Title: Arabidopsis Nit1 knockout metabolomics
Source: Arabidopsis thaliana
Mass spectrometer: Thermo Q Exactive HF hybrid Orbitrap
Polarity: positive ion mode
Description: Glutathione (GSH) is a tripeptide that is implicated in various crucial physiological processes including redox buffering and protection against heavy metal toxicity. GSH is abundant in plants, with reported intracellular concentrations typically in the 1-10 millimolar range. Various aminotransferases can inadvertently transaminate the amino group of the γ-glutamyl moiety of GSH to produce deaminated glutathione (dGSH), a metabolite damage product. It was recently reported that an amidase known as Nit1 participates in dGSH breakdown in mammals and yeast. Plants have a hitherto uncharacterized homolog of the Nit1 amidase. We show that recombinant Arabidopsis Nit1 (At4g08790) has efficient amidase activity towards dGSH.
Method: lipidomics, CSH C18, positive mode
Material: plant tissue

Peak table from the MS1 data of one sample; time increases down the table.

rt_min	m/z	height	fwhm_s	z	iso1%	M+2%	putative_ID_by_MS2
3.42	149.0235	2.1e7	7	-	-	-	C8H5O3+
3.42	772.5496	4.7e6	3	1	49	14
3.43	789.5131	2.7e7	2	1	48	14
3.44	551.4255	4.3e8	3	1	43	9
3.44	568.4274	2.8e7	3	-	-	-
3.44	569.4336	2.3e7	3	1	33	6
3.44	784.5581	6.1e6	2	1	45	12
3.44	533.4145	4.7e6	3	1	47	-
3.44	137.8536	4.4e6	2	-	-	-
3.44	391.2846	5.2e8	2	1	27	4
3.44	149.0235	8.7e7	2	1	9	1	C8H5O3+
3.44	279.1594	3.5e7	36	1	18	2
3.44	436.3425	1.6e7	3	1	30	5
3.44	613.4259	1.3e7	3	1	41	10
3.44	478.3896	1.3e7	3	1	29	7
3.44	567.4203	1.0e7	3	-	-	-
3.44	585.4309	5.6e6	6	1	40	-	C40H57O3+
3.45	413.2664	9.6e6	3	1	25	-
3.46	591.4176	5.7e6	3	1	37	-
3.47	371.3160	7.9e7	2	1	23	3	Di(2-ethylhexyl) adipate, C22H42O4 [M+H]+
3.47	388.3426	2.4e7	2	1	23	4	C22H46NO4+
3.47	416.3739	9.7e6	2	1	24	-
3.49	636.4607	7.9e6	2	1	37	9	C33H67NO8P+
3.49	808.5572	6.6e6	2	1	46	18
3.49	856.5252	1.1e8	2	1	51	18
3.49	338.3420	1.2e7	2	1	23	3
3.49	595.4727	1.1e7	2	1	43	11	C39H63O4+
3.49	872.5293	1.1e7	2	1	50	13
3.52	736.5008	3.0e7	2	1	45	96
3.52	782.4988	7.7e6	2	1	43	16	PG 36:7, C42H69O10P [M+NH4]+
3.52	741.4560	1.8e7	2	1	44	12
3.52	760.4897	7.7e6	2	1	48	14
3.55	772.4895	8.1e6	2	1	46	-	C42H72NO8P [M+Na]+
3.55	750.5078	1.5e8	2	1	45	12	C42H72NO8P [M+H]+
3.56	931.5399	6.8e7	4	1	53	17
3.57	926.5853	2.2e8	2	1	54	18
3.57	585.4520	2.8e7	2	1	39	9	C37H61O5+
3.59	149.0235	2.0e7	7	-	-	-	C8H5O3+
3.59	790.5240	1.9e7	2	1	44	14
3.62	784.5136	9.3e6	2	1	45	14	PG 36:6, C42H71O10P [M+NH4]+
3.62	774.5655	4.9e6	2	1	44	12
3.62	595.4729	4.9e6	2	1	40	10	C39H63O4+
3.63	351.2687	8.3e6	2	1	26	-	C25H35O+
3.63	312.3265	8.0e6	2	1	23	3
3.65	767.4715	1.3e7	3	1	46	13
3.66	762.5166	5.8e6	3	1	53	-
3.66	772.5499	6.8e6	2	1	45	-
3.67	431.1793	4.9e7	2	1	29	3
3.67	338.3421	3.4e7	2	1	23	3	FA 22:1 amide, C22H43NO [M+H]+
3.67	360.3241	5.0e6	2	1	23	-
3.68	149.0236	2.0e7	3	-	-	-	C8H5O3+
3.68	755.4716	1.8e7	2	1	44	12
3.68	750.5161	1.1e7	2	1	43	14
3.68	820.5498	4.5e6	3	1	51	18
3.69	791.5286	5.3e6	3	1	52	14
3.70	761.4974	1.4e7	2	1	41	11
3.70	783.4797	6.1e6	2	1	46	14
3.72	764.5239	1.2e7	3	1	46	13	C43H75NO8P+
3.72	945.5559	6.5e6	2	1	55	17
3.73	429.3732	1.4e7	2	1	28	4	C29H49O2+
3.73	186.0583	1.0e7	41	-	-	-
3.74	858.5412	2.4e7	2	1	50	17
3.75	551.4257	4.8e7	2	1	44	9
3.75	568.4282	1.2e7	4	1	49	12
3.75	874.5453	9.3e6	3	1	55	14	PI 36:5, C45H77O13P [M+NH4]+
3.75	597.4886	7.8e6	3	1	40	8	C39H65O4+
3.76	377.2843	2.2e7	3	1	28	4
3.77	762.5084	8.0e6	3	1	44	-
3.77	740.5239	2.0e7	3	1	43	12
3.79	743.4719	3.8e7	2	1	44	11
3.79	149.0236	2.3e7	7	-	-	-	C8H5O3+
3.79	738.5166	1.7e7	2	1	50	-
3.79	419.3160	1.6e7	7	1	27	5
3.79	585.4121	5.2e6	2	1	38	5
3.80	205.0862	5.2e6	60	-	-	-	C12H13O3+
3.82	774.5053	6.7e6	2	1	44	-	C42H74NO8P [M+Na]+
3.82	130.1592	1.3e7	36	-	-	-	C8H20N+
3.83	752.5237	1.0e8	3	1	47	12	C42H75NO8P+
3.83	158.0272	1.1e7	21	-	-	-
3.84	933.5556	4.2e7	2	1	52	17
3.84	149.0235	2.0e7	4	-	-	-	C8H5O3+
3.85	928.6001	5.7e7	2	1	54	17
3.86	769.4852	5.2e7	2	1	49	14
3.86	792.5646	1.3e7	2	1	52	-
3.86	791.5401	5.2e6	2	-	-	-
3.87	335.2581	4.5e7	3	1	24	-	C21H35O3+
3.87	747.5044	1.7e7	3	1	49	12
3.87	191.3854	1.2e7	4	-	-	-
3.88	764.5320	3.4e9	4	1	48	13
3.88	585.4518	5.1e8	3	1	40	9	C37H61O5+
3.88	307.2268	3.7e7	3	1	21	-	C19H31O3+
3.88	191.1293	3.3e7	4	2	13	-
3.88	191.1348	2.6e7	4	2	12	-
3.88	567.4413	2.6e7	3	1	44	9	C37H59O4+
3.88	191.3798	1.6e7	4	-	-	-
3.88	146.3599	4.6e6	4	-	-	-
3.89	551.4255	3.0e7	2	1	35	10
3.89	729.4916	4.7e6	3	-	-	-
3.91	778.5390	2.0e9	3	1	48	13	C44H76NO8P [M+H]+
3.91	194.6311	2.1e7	3	2	13	-
3.91	194.8818	9.4e6	3	-	-	-
3.92	194.6368	1.4e7	3	2	12	-
3.92	194.8876	6.3e6	2	-	-	-
3.93	954.6161	8.4e8	3	1	57	19
3.93	613.4831	9.6e7	3	1	45	10	C39H65O5+
3.93	238.6495	8.8e6	3	2	19	-
3.93	238.6572	5.4e6	3	2	16	-
3.93	238.9002	5.2e6	3	-	-	-
3.94	595.4728	4.7e6	3	1	49	-	C39H63O4+
3.95	959.5710	1.6e7	3	1	56	22
3.97	834.5406	1.8e8	2	1	49	16
3.97	130.1592	8.9e6	5	-	-	-	C8H20N+
3.97	822.5656	5.2e6	2	1	49	-
3.97	934.6413	1.0e7	2	1	61	18
3.99	760.5134	5.5e8	3	1	44	11
3.99	571.4729	3.8e8	3	1	41	18	C37H63O4+
3.99	743.4871	1.3e8	3	1	45	11
3.99	740.5239	1.0e7	3	1	42	14	C41H75NO8P+
3.99	190.1247	5.6e6	3	2	12	-
4.00	788.5451	1.1e7	5	1	58	34
4.01	818.5556	1.2e7	2	1	43	-
4.01	850.5452	4.9e7	3	1	49	14	PI 34:3, C43H77O13P [M+NH4]+
4.01	833.5186	2.4e7	3	1	36	-
4.03	736.4926	2.0e8	2	1	46	12	PE 36:6, C41H70NO8P [M+H]+
4.03	939.5494	3.3e7	6	1	75	40
4.03	766.5385	3.1e7	3	1	45	11
4.03	784.5496	4.7e6	3	1	33	-
4.04	734.5215	1.1e7	2	1	46	-
4.04	149.0235	1.8e7	7	-	-	-	C8H5O3+
4.05	728.5237	5.1e7	2	1	44	11	C40H75NO8P+
4.05	391.2847	6.3e6	16	1	26	10
4.07	909.5568	4.7e6	3	1	53	16
4.07	205.0862	4.6e6	16	1	14	-	C12H13O3+
4.09	149.0236	1.8e7	7	1	9	-	C8H5O3+
4.09	186.0584	1.0e7	11	-	-	-
4.09	758.4982	8.8e6	3	1	46	-
4.09	769.4873	5.6e6	5	1	45	17
4.09	745.4874	1.0e7	3	1	42	11
4.09	740.5315	9.0e6	5	1	48	21
4.10	280.1628	4.9e6	16	-	-	-
4.12	279.1594	2.7e7	16	-	-	-
4.12	935.5719	6.7e6	2	1	52	17
4.14	728.5239	7.8e7	2	1	45	12	C40H75NO8P+
4.14	767.4851	6.1e6	4	1	48	-	C40H73O10P [M+Na]+
4.16	762.5291	3.1e8	3	1	44	13	PG 34:3, C40H73O10P [M+NH4]+
4.16	790.5596	9.8e6	3	1	49	-
4.16	573.4885	2.3e8	3	1	41	9
4.16	754.5395	1.9e8	4	1	45	12
4.16	745.5030	7.3e7	3	1	43	11	C40H73O10P [M+H]+
4.16	930.6162	2.1e7	4	1	53	19
4.19	766.5478	1.1e9	2	1	48	13
4.19	587.4677	1.4e8	2	1	41	9
4.19	771.5021	4.9e7	2	1	49	12
4.19	794.5789	2.0e7	2	1	53	15
4.19	335.2584	1.4e7	2	1	23	-	C21H35O3+
4.19	569.4573	1.2e7	2	1	37	-	C37H61O4+
4.19	309.2427	1.2e7	2	1	18	-	C19H33O3+
4.19	191.6333	1.1e7	2	2	13	-
4.19	191.6389	7.4e6	2	-	-	-
4.19	191.8840	5.4e6	2	-	-	-
4.19	793.5596	5.1e6	2	-	-	-
4.19	749.5201	4.6e6	3	1	54	-
4.20	732.5631	4.0e7	2	1	44	13	C40H77NO10 [M+H]+
4.20	570.5102	9.8e6	2	1	35	7	C34H68NO5+
4.23	195.3915	9.3e6	3	-	-	-
4.24	780.5553	2.9e9	3	1	49	13	C44H78NO8P [M+H]+
4.24	195.1352	3.1e7	3	-	-	-
4.24	195.1409	2.0e7	3	-	-	-
4.24	195.3857	1.5e7	3	-	-	-
4.24	474.4160	1.1e7	3	1	32	-	DG 24:0, C27H52O5 [M+NH4]+
4.25	956.6314	1.1e8	2	1	56	20
4.25	802.5349	7.0e6	4	1	52	18	C44H78NNaO8P+
4.28	798.5203	1.3e7	5	-	-	-
4.28	712.4934	6.3e6	4	1	39	-
4.29	792.5634	2.4e9	3	1	50	14
4.29	613.4832	3.6e8	3	1	42	10	C39H64O5 [M+H]+
4.29	335.2583	5.0e7	3	1	24	3
4.29	198.1371	2.4e7	3	2	13	-
4.29	198.1430	1.8e7	3	2	14	-
4.29	595.4725	1.6e7	3	1	48	14	C39H63O4+
4.29	198.3877	1.2e7	3	-	-	-
4.29	198.3936	8.8e6	3	-	-	-
4.29	775.5375	1.0e7	3	1	55	19
4.30	797.5178	2.6e7	4	-	-	-
4.30	836.5563	2.2e7	3	1	54	17
4.32	573.4885	1.1e8	3	1	39	-
4.32	742.5395	4.1e7	4	1	47	13	C41H76NO8P [M+H]+
4.32	745.5026	3.5e7	3	1	40	10	C40H74O10P+
4.32	850.5975	4.5e6	3	1	64	-
4.33	820.5954	1.5e7	5	1	55	15
4.33	762.5290	1.2e8	3	1	46	12	PG 34:3, C40H73O10P [M+NH4]+
4.35	575.5040	1.1e8	2	1	41	9	C37H67O4+
4.35	852.5608	8.6e7	2	1	47	14	PI 34:2, C43H79O13P [M+NH4]+
4.35	806.5703	5.5e7	2	1	51	13	C46H81NO8P+
4.35	835.5343	4.3e7	2	1	46	13	C43H79O13P [M+H]+
4.35	741.5167	1.2e7	3	-	-	-
4.37	738.5083	5.5e8	3	1	45	12	PE 36:5, C41H72NO8P [M+H]+
4.37	982.6474	3.4e7	3	1	58	20
4.37	184.6235	5.6e6	3	-	-	-
4.37	752.5228	5.5e6	3	1	48	-
4.38	768.5546	2.7e7	4	1	51	11
4.38	754.5392	2.7e7	2	1	45	12
4.38	987.6026	9.9e6	3	1	59	25
4.38	816.5170	9.0e6	2	1	57	18
4.41	730.5396	4.0e7	3	1	44	11	C40H77NO8P+
4.41	149.0235	2.3e7	7	-	-	-	C8H5O3+
4.41	279.1594	3.3e7	15	-	-	-
4.41	797.5186	8.9e6	4	1	50	-
4.41	391.2848	7.1e6	15	-	-	-
4.41	205.0862	5.8e6	15	-	-	-	C12H13O3+
4.41	324.2173	5.3e6	6	-	-	-
4.42	186.0583	1.1e7	13	1	7	-
4.43	760.5159	7.2e6	3	1	46	-	PS 34:2, C40H74NO10P [M+H]+
4.45	747.5029	7.2e6	2	1	47	12
4.47	149.0235	2.2e7	6	-	-	-	C8H5O3+
4.47	742.5477	5.7e6	3	1	46	12
4.47	280.1628	5.6e6	15	-	-	-
4.47	762.5534	4.5e6	3	1	45	-
4.47	730.5395	2.6e7	3	1	42	11	C40H77NO8P+
4.47	130.1592	1.3e7	12	1	9	-	C8H20N+
4.47	862.5723	5.0e6	3	1	54	18
4.49	794.5707	1.2e7	3	1	47	13	C45H80NO8P [M+H]+
4.49	872.6023	1.7e7	3	1	51	14
4.49	846.5868	1.7e7	2	1	50	20
4.49	602.4787	8.8e6	2	1	35	9	DG 34:6, C37H60O5 [M+NH4]+
4.49	769.5002	6.5e6	4	1	46	-	C40H75O10P [M+Na]+
4.50	764.5445	2.0e8	3	1	43	12	PG 34:2, C40H75O10P [M+NH4]+
4.50	575.5042	1.8e8	3	1	40	9
4.50	747.5187	4.9e7	3	1	46	11	C40H75O10P [M+H]+
4.50	792.5739	1.0e7	3	1	43	-
4.52	149.0235	1.9e7	2	1	10	-	C8H5O3+
4.54	773.5178	1.2e7	2	1	46	13
4.54	796.5960	5.9e6	2	1	54	-
4.54	742.5477	1.0e7	3	1	43	13
4.55	768.5622	1.4e8	3	1	46	13
4.55	589.4835	1.4e7	3	1	46	-	C37H65O5+
4.55	778.5377	7.4e6	3	1	42	-	C42H78NO8P [M+Na]+
4.57	756.5552	2.3e9	3	1	46	12	C42H78NO8P [M+H]+
4.57	189.1352	2.5e7	3	-	-	-
4.57	189.1407	1.7e7	3	-	-	-
4.57	189.3858	1.1e7	3	-	-	-
4.57	189.3914	7.0e6	3	-	-	-
4.59	335.2583	6.2e6	7	-	-	-	C21H35O3+
4.60	932.6317	2.3e8	4	1	54	18
4.61	782.5707	1.7e9	5	1	49	13
4.61	591.4990	2.3e7	4	1	41	11
4.61	195.6390	1.8e7	5	2	12	-
4.61	195.8955	5.5e6	5	-	-	-
4.61	313.2739	4.8e6	4	1	33	-	C19H37O3+
4.61	195.6448	1.1e7	5	2	14	-
4.61	195.8897	8.8e6	5	-	-	-
4.63	786.5819	6.3e6	5	-	-	-
4.63	782.6384	1.0e7	5	1	45	-
4.63	812.5562	7.2e6	3	1	45	-	SQDG 32:0, C41H78O12S [M+NH4]+
4.63	804.5526	5.1e6	3	1	64	-
4.64	958.6473	3.5e7	4	1	55	22
4.66	794.5784	3.2e8	3	1	50	14
4.66	615.4989	3.9e7	3	1	42	13	C39H67O5+
4.67	549.4884	4.6e7	3	1	38	8	C35H65O4+
4.67	799.5335	1.8e7	4	1	50	15
4.67	738.5287	3.2e7	3	1	40	10	PG 32:1, C38H73O10P [M+NH4]+
4.67	721.5026	1.1e7	3	1	42	10	C38H73O10P [M+H]+
4.67	822.6103	8.2e6	3	1	55	17
4.68	744.5549	4.2e7	3	1	45	12	C41H78NO8P [M+H]+
4.68	554.5150	6.6e6	3	1	39	9	C34H68NO4+
4.69	716.5681	5.2e7	3	1	43	12	C40H78NO9+
4.69	149.0235	1.9e7	7	-	-	-	C8H5O3+
4.69	838.5717	9.3e6	3	1	43	14
4.71	698.5002	1.8e7	3	1	46	12	C42H68NO7+
4.72	714.5082	5.7e8	3	1	44	10	PE 34:3, C39H72NO8P [M+H]+
4.72	808.5861	9.8e7	3	1	51	14
4.72	178.6236	5.9e6	3	-	-	-
4.73	764.5444	2.4e7	3	1	42	12	PG 34:2, C40H75O10P [M+NH4]+
4.73	575.5040	2.2e7	3	1	43	-
4.73	728.5234	5.6e6	3	1	46	12	C40H75NO8P+
4.73	747.5184	5.9e6	3	1	51	13	C40H76O10P+
4.75	740.5238	3.1e8	3	1	46	12	PE 36:4, C41H74NO8P [M+H]+
4.76	149.0235	1.8e7	2	-	-	-	C8H5O3+
4.76	569.4360	5.2e6	3	1	43	9	C40H57O2+
4.77	770.5701	1.5e7	4	1	49	12	C43H80NO8P [M+H]+
4.78	820.5944	1.7e7	3	1	54	16
4.78	784.5471	4.9e6	3	1	51	14
4.79	399.3626	1.7e7	3	1	27	5
4.79	825.5497	1.0e7	3	1	48	16
4.79	762.5049	4.7e6	4	1	48	-	C41H74NO8P [M+Na]+
4.81	905.5076	6.9e6	3	1	75	41
4.84	279.1594	3.3e7	18	1	18	-
4.84	391.2847	6.6e6	19	1	28	4
4.84	702.5082	5.4e6	3	1	42	-	PE 33:2, C38H72NO8P [M+H]+
4.84	149.0235	2.1e7	7	1	9	-	C8H5O3+
4.86	770.5706	4.7e7	3	1	48	13	C43H80NO8P [M+H]+
4.86	551.5042	3.5e7	3	1	38	8	C35H67O4+
4.86	740.5458	2.4e7	3	1	41	10	PG 32:0, C38H75O10P [M+NH4]+
4.86	723.5186	7.5e6	3	1	42	12	C38H75O10P [M+H]+
4.86	745.5003	5.8e6	3	1	42	10	C38H75O10P [M+Na]+
4.87	766.5377	6.8e6	3	1	46	-	PE 38:5, C43H76NO8P [M+H]+
4.87	205.0862	5.3e6	19	1	14	-	C12H13O3+
4.88	732.5553	5.4e7	6	1	44	11
4.88	951.6021	7.4e6	3	1	56	16
4.88	946.6475	6.2e6	3	1	53	18
4.90	796.5862	2.2e7	5	1	47	12	C45H83NO8P+
4.90	186.0583	1.0e7	11	-	-	-
4.91	149.0236	2.0e7	4	-	-	-	C8H5O3+
4.91	771.5156	5.0e6	3	1	47	13
4.92	794.5922	5.6e6	2	1	45	-
4.93	577.5198	8.2e7	3	1	41	9	C37H69O4+
4.93	766.5600	7.5e7	3	1	45	12	PG 34:1, C40H77O10P [M+NH4]+
4.93	749.5344	1.9e7	3	1	43	11	C40H77O10P [M+H]+
4.94	780.5523	1.0e7	6	1	44	-	C42H80NO8P [M+Na]+
4.95	758.6355	1.6e7	4	-	-	-
4.96	189.6391	2.8e7	4	-	-	-
4.96	189.8897	1.3e7	4	-	-	-
4.96	759.6547	7.2e6	4	1	29	-
4.98	758.5709	2.6e9	4	1	46	12	PC 34:2, C42H80NO8P [M+H]+
4.99	761.5789	6.0e7	4	1	15	-
4.99	189.6446	1.8e7	4	-	-	-
4.99	313.2740	1.2e7	4	1	20	-	C19H37O3+
4.99	717.5914	9.2e6	3	1	48	10
4.99	337.2740	8.5e6	3	1	30	-	C21H37O3+
4.99	189.8952	7.9e6	4	-	-	-
4.99	575.5046	5.4e6	3	1	55	-	C37H67O4+
4.99	934.6473	1.5e8	3	1	56	18
4.99	630.5099	2.0e7	3	1	46	13	DG 36:6, C39H64O5 [M+NH4]+
5.01	939.6032	6.7e6	2	1	48	18
5.03	770.5787	1.2e8	4	1	47	13
5.03	591.4990	1.6e7	3	1	36	-
5.03	874.6179	1.2e7	3	1	56	15
5.03	923.5180	9.6e6	5	1	80	39
5.03	939.5136	7.4e6	3	1	78	42
5.03	776.5378	6.9e6	4	1	28	-
5.04	784.5863	8.6e8	4	1	49	13
5.04	196.1430	9.2e6	4	2	12	-
5.04	196.1487	6.0e6	3	-	-	-
5.05	413.3781	6.0e7	3	1	31	5
5.05	806.5676	1.1e7	4	1	48	11
5.05	796.5942	6.6e7	5	1	51	15
5.05	775.5343	1.4e7	4	-	-	-
5.05	960.6626	4.8e6	3	1	61	20
5.08	149.0235	2.0e7	6	-	-	-	C8H5O3+
5.08	905.5073	8.6e6	3	1	72	38
5.09	801.5496	3.6e7	3	1	49	14
5.09	617.5146	8.4e6	5	1	46	10	C39H69O5+
5.10	744.5547	6.2e6	3	1	48	-
5.12	810.6016	7.1e7	3	1	49	14	C46H84NO8P [M+H]+
5.13	746.5703	7.8e6	4	1	46	12
5.14	716.5239	7.2e8	3	1	44	11	PE 34:2, C39H74NO8P [M+H]+
5.14	179.1275	7.7e6	3	-	-	-
5.14	730.5389	7.4e6	3	1	41	-	C40H77NO8P+
5.14	575.5035	5.4e6	3	1	47	9
5.14	179.1325	5.0e6	3	-	-	-
5.17	784.5862	4.8e8	3	1	49	13
5.17	196.1430	4.9e6	3	2	12	-
5.18	960.6629	3.3e7	4	1	58	19
5.18	806.5677	4.5e6	3	1	50	12
5.20	742.5394	5.8e7	3	1	47	11	PE 36:3, C41H76NO8P [M+H]+
5.20	965.6182	1.6e7	3	1	56	18
5.20	445.3681	7.5e6	3	1	31	6	C29H49O3+
5.20	822.6101	6.2e6	4	1	49	14
5.21	149.0235	2.1e7	9	-	-	-	C8H5O3+
5.22	919.5586	1.3e7	4	1	62	19
5.24	430.3807	1.5e7	3	1	28	5
5.24	429.3732	7.5e6	3	-	-	-	C29H49O2+
5.24	907.5237	2.2e8	5	1	74	40
5.24	766.5607	4.9e6	5	1	40	-	PG 34:1, C40H77O10P [M+NH4]+
5.26	906.5162	5.0e6	4	-	-	-
5.27	577.5198	7.7e6	5	1	44	-	C37H69O4+
5.30	953.5288	1.4e8	3	1	74	42
5.30	772.5862	3.4e7	3	1	48	13	C43H82NO8P [M+H]+
5.30	768.5550	2.9e7	3	1	47	14
5.30	149.0236	2.8e7	7	-	-	-	C8H5O3+
5.30	921.5026	2.1e7	3	1	71	36
5.30	397.3834	8.8e6	2	1	32	5
5.30	716.5236	6.9e6	3	1	40	9	PE 34:2, C39H74NO8P [M+H]+
5.30	975.5103	6.8e6	3	1	83	36
5.30	929.5050	5.4e6	3	1	76	39
5.30	784.5494	5.1e6	3	1	51	12
5.30	580.4943	4.7e6	3	1	47	-
5.30	905.5802	9.2e6	3	1	65	18
5.32	742.5396	1.2e8	3	1	45	11	PE 36:3, C41H76NO8P [M+H]+
5.32	798.6020	1.6e7	3	1	46	12	C45H85NO8P+
5.32	889.5123	1.3e7	3	1	82	42
5.32	606.5101	5.5e6	4	1	40	9	DG 34:4, C37H64O5 [M+NH4]+
5.32	784.5918	4.8e6	4	1	50	-	MGDG 35:3, C44H78O10 [M+NH4]+
5.34	789.5501	4.7e6	3	1	48	14
5.35	734.5710	9.9e6	3	1	46	11
5.37	915.6030	1.3e7	3	1	50	16
5.37	910.6476	5.6e6	4	1	55	20
5.38	149.0236	2.2e7	3	-	-	-	C8H5O3+
5.40	637.4810	3.0e7	2	1	41	9	C39H66O5 [M+Na]+
5.40	660.5577	9.5e6	2	1	45	11
5.41	632.5258	1.1e8	3	1	43	10	DG 36:5, C39H66O5 [M+NH4]+
5.41	782.5678	1.5e7	2	1	47	-	C42H82NNaO8P+
5.43	760.5866	6.4e8	4	1	47	12	C42H82NO8P [M+H]+
5.43	936.6630	3.3e7	4	1	56	-
5.43	579.5354	2.7e7	4	1	41	9	C37H71O4+
5.43	768.5755	1.9e7	3	1	45	13	PG 34:0, C40H79O10P [M+NH4]+
5.43	190.1430	6.7e6	4	-	-	-
5.43	751.5496	5.5e6	4	1	48	14
5.46	772.5940	9.0e7	3	1	50	14
5.46	313.2740	7.9e6	3	1	22	-	C19H37O3+
